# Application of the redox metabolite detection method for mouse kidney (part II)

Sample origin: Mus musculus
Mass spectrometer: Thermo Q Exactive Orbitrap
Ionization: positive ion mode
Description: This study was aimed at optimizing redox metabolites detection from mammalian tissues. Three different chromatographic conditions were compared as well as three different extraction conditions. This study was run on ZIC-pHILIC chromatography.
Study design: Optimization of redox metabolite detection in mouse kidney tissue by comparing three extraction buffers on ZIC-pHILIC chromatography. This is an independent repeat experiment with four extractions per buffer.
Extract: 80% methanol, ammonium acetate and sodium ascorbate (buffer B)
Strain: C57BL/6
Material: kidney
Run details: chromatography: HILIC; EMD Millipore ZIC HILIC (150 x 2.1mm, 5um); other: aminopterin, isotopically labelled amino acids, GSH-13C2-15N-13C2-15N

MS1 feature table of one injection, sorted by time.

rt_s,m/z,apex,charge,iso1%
757,342.170,3.9e4,-,-
759,258.110,3.4e5,-,-
759,798.957,2.6e5,-,-
759,799.049,2.1e5,-,-
759,799.139,1.5e5,-,-
759,878.753,1.1e5,-,-
759,878.551,8.1e4,-,-
759,203.053,5.3e4,-,-
759,229.235,4.2e4,-,-
759,115.095,3.9e4,-,-
761,798.866,2.7e5,-,-
761,732.378,2.2e5,3,83
761,732.294,1.7e5,2,46
761,732.210,1.4e5,3,174
761,878.450,7.1e4,2,92
761,164.128,6.5e4,-,-
761,676.118,6.4e4,-,-
761,253.180,4.8e4,-,-
761,154.086,4.3e4,-,-
761,266.914,4.2e4,-,-
761,280.162,3.9e4,-,-
761,612.182,3.7e4,-,-
761,685.204,3.6e4,-,-
761,184.920,3.4e4,-,-
763,798.775,1.6e5,-,-
763,799.230,1.5e5,-,-
763,798.683,1.5e5,-,-
763,646.989,1.3e5,-,-
763,182.190,4.3e4,-,-
763,684.937,3.5e4,-,-
766,625.007,3.9e5,-,-
766,732.461,3.0e5,-,-
766,810.599,1.5e5,-,-
766,743.133,1.3e5,-,-
766,422.036,1.1e5,-,-
766,640.971,8.0e4,-,-
766,118.069,3.6e4,-,-
766,169.086,3.4e4,-,-
768,147.076,2.2e5,-,-
768,148.060,1.9e5,-,-
